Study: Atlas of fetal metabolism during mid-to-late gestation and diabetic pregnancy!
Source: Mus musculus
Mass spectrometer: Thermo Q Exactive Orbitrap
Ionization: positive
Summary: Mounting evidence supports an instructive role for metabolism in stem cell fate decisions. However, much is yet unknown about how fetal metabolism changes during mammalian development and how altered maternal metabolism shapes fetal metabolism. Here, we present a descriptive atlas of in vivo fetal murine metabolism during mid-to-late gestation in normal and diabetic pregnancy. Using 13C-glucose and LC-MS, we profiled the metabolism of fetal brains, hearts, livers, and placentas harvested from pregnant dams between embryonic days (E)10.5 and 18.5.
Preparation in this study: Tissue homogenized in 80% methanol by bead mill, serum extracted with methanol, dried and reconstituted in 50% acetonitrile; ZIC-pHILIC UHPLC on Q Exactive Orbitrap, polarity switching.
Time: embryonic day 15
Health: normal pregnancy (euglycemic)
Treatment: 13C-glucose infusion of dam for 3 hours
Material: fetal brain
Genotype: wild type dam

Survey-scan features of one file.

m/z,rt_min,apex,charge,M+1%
354.1313,4.90,2.5e4,-,-
224.1847,4.90,2.1e4,-,-
118.0742,4.96,2.1e5,-,-
243.0521,4.96,2.0e5,-,-
150.0521,4.96,1.7e5,-,-
400.1811,4.96,7.8e4,-,-
176.1276,4.96,7.4e4,-,-
354.1463,4.96,4.1e4,-,-
172.1519,4.96,3.1e4,-,-
420.1958,4.96,3.1e4,-,-
166.0970,4.96,2.7e4,-,-
118.0654,5.01,1.3e5,-,-
119.0159,5.01,1.1e5,-,-
136.0422,5.01,7.8e4,-,-
205.1741,5.01,7.7e4,-,-
205.1057,5.01,5.4e4,-,-
375.2013,5.01,5.4e4,-,-
288.1906,5.01,3.7e4,-,-
212.1167,5.01,3.3e4,-,-
236.1119,5.01,2.8e4,-,-
188.0978,5.01,2.3e4,-,-
144.0803,5.06,1.4e5,-,-
147.0760,5.06,1.3e5,-,-
118.0670,5.06,8.2e4,-,-
170.0594,5.06,6.0e4,-,-
308.1589,5.06,5.8e4,-,-
443.2268,5.06,4.2e4,-,-
336.1751,5.06,4.0e4,-,-
406.1801,5.06,3.8e4,-,-
310.1746,5.06,3.6e4,-,-
201.0865,5.06,3.3e4,-,-
275.1590,5.06,2.7e4,-,-
205.0814,5.11,1.4e5,-,-
146.0806,5.11,1.2e5,-,-
159.0912,5.11,9.7e4,-,-
218.1128,5.11,7.4e4,-,-
139.0495,5.11,7.1e4,-,-
114.0549,5.11,7.1e4,-,-
245.0151,5.11,7.0e4,-,-
261.0834,5.11,5.5e4,-,-
372.1496,5.11,4.2e4,-,-
129.0657,5.11,3.8e4,-,-
182.0477,5.11,3.6e4,-,-
106.0499,5.11,3.6e4,-,-
316.1604,5.11,3.4e4,-,-
380.1897,5.11,2.9e4,-,-
308.1439,5.11,2.9e4,-,-
256.2624,5.11,1.9e4,-,-
261.1434,5.16,1.3e5,-,-
150.0398,5.16,8.3e4,-,-
327.0065,5.16,6.8e4,-,-
645.1039,5.16,5.6e4,-,-
205.0174,5.16,5.0e4,-,-
167.0890,5.16,4.9e4,-,-
205.0673,5.16,4.6e4,-,-
410.1223,5.16,4.2e4,-,-
509.1140,5.16,3.9e4,-,-
509.0405,5.16,3.2e4,-,-
123.0550,5.16,2.9e4,-,-
428.0785,5.16,2.9e4,-,-
188.0010,5.16,2.8e4,-,-
404.9835,5.16,2.5e4,-,-
201.1590,5.16,2.3e4,-,-
143.0721,5.16,2.2e4,-,-
261.1799,5.16,2.1e4,-,-
308.0897,5.16,1.8e4,-,-
128.0704,5.16,1.7e4,-,-
212.0832,5.22,1.1e5,-,-
212.0635,5.22,9.7e4,-,-
483.1175,5.22,6.1e4,-,-
295.1276,5.22,5.6e4,-,-
232.0935,5.22,5.5e4,-,-
191.0544,5.22,4.8e4,-,-
201.0414,5.22,4.3e4,-,-
119.0702,5.22,3.9e4,-,-
137.0804,5.22,3.0e4,-,-
191.1102,5.22,2.9e4,-,-
426.1850,5.22,2.9e4,-,-
244.0745,5.22,2.8e4,-,-
184.0719,5.22,2.7e4,-,-
165.0306,5.22,2.6e4,-,-
280.2622,5.22,2.3e4,-,-
450.0939,5.22,2.3e4,-,-
74.0605,5.22,2.1e4,-,-
139.0520,5.22,2.1e4,-,-
257.1233,5.22,2.1e4,-,-
667.0842,5.22,1.8e4,-,-
245.1598,5.27,2.0e5,1,14
212.1268,5.27,1.5e5,-,-
239.0072,5.27,9.8e4,-,-
371.1562,5.27,9.4e4,-,-
279.0285,5.27,9.0e4,-,-
445.0592,5.27,8.9e4,-,-
138.0122,5.27,6.8e4,-,-
301.0101,5.27,5.2e4,-,-
199.0629,5.27,4.8e4,-,-
322.0512,5.27,4.6e4,-,-
195.0873,5.27,4.5e4,-,-
431.0628,5.27,3.8e4,-,-
409.0812,5.27,3.6e4,-,-
382.0912,5.27,3.5e4,-,-
538.0940,5.27,3.2e4,-,-
527.0508,5.27,3.1e4,-,-
512.0971,5.27,3.0e4,-,-
232.1170,5.27,2.9e4,-,-
412.1381,5.27,2.5e4,-,-
467.0407,5.27,2.3e4,-,-
101.0598,5.27,2.1e4,-,-
234.0963,5.27,2.0e4,-,-
290.1488,5.27,1.4e4,-,-
348.1403,5.32,1.6e5,-,-
162.1119,5.32,9.2e4,-,-
138.0362,5.32,7.4e4,-,-
138.0977,5.32,5.5e4,-,-
197.0577,5.32,4.9e4,-,-
201.0194,5.32,4.6e4,-,-
342.2007,5.32,4.5e4,-,-
448.1803,5.32,4.2e4,-,-
201.1279,5.32,3.8e4,-,-
656.1461,5.32,3.7e4,-,-
215.1383,5.32,3.3e4,-,-
164.0662,5.32,3.3e4,-,-
235.1167,5.32,2.9e4,-,-
243.9923,5.32,2.9e4,-,-
146.0266,5.32,2.8e4,-,-
82.9890,5.32,2.8e4,-,-
325.1592,5.32,2.5e4,-,-
246.1327,5.32,2.4e4,-,-
150.1200,5.32,2.2e4,-,-
188.0910,5.32,2.2e4,-,-
138.0764,5.32,2.1e4,-,-
329.0037,5.32,2.1e4,-,-
301.1491,5.32,1.8e4,-,-
224.1271,5.32,1.5e4,-,-
110.0714,5.32,1.4e4,-,-
222.0963,5.37,2.1e5,1,9
224.1120,5.37,1.9e5,1,10
212.1754,5.37,1.2e5,-,-
212.0858,5.37,1.1e5,-,-
204.0859,5.37,1.1e5,-,-
212.1113,5.37,9.1e4,-,-
217.1539,5.37,7.2e4,-,-
138.0714,5.37,6.5e4,-,-
158.0443,5.37,5.9e4,-,-
266.1225,5.37,5.6e4,-,-
466.1179,5.37,5.2e4,-,-
212.1362,5.37,4.8e4,-,-
245.0889,5.37,4.5e4,-,-
359.1830,5.37,4.3e4,-,-
203.1019,5.37,4.3e4,-,-
216.0971,5.37,3.3e4,-,-
260.0689,5.37,3.1e4,-,-
238.1275,5.37,2.9e4,-,-
212.0502,5.37,2.9e4,-,-
429.2435,5.37,2.8e4,-,-
278.1336,5.37,2.5e4,-,-
192.0859,5.37,2.3e4,-,-
104.0991,5.37,2.2e4,-,-
195.1217,5.37,2.1e4,-,-
159.0647,5.37,1.4e4,-,-
212.0837,5.42,1.6e5,-,-
212.1779,5.42,1.2e5,-,-
217.0674,5.42,8.9e4,-,-
292.1489,5.42,6.3e4,-,-
396.1068,5.42,6.0e4,-,-
339.1747,5.42,4.8e4,-,-
244.0786,5.42,4.5e4,-,-
238.0736,5.42,4.4e4,-,-
422.1029,5.42,4.2e4,-,-
197.0529,5.42,2.6e4,-,-
104.0818,5.42,2.5e4,-,-
104.0427,5.42,2.3e4,-,-
247.1279,5.42,1.8e4,-,-
365.2054,5.42,1.6e4,-,-
212.0603,5.47,1.9e5,1,7
266.0736,5.47,1.6e5,-,-
356.2164,5.47,1.4e5,1,18
127.0500,5.47,7.9e4,-,-
188.1275,5.47,5.1e4,-,-
164.0734,5.47,4.7e4,-,-
312.1639,5.47,4.6e4,-,-
182.1018,5.47,3.7e4,-,-
212.0732,5.47,3.6e4,-,-
177.0863,5.47,3.5e4,-,-
282.0475,5.47,3.2e4,-,-
435.2067,5.47,2.7e4,-,-
186.0756,5.47,2.5e4,-,-
398.1651,5.47,2.4e4,-,-
152.0371,5.47,2.3e4,-,-
272.0882,5.47,2.1e4,-,-
347.1548,5.47,1.5e4,-,-
118.1193,5.53,1.9e5,-,-
304.1489,5.53,7.7e4,-,-
436.1905,5.53,7.0e4,1,19
378.1313,5.53,6.6e4,-,-
334.1747,5.53,4.5e4,-,-
130.0756,5.53,4.1e4,-,-
155.0098,5.53,3.4e4,-,-
457.1882,5.53,2.6e4,-,-
288.2017,5.53,2.5e4,-,-
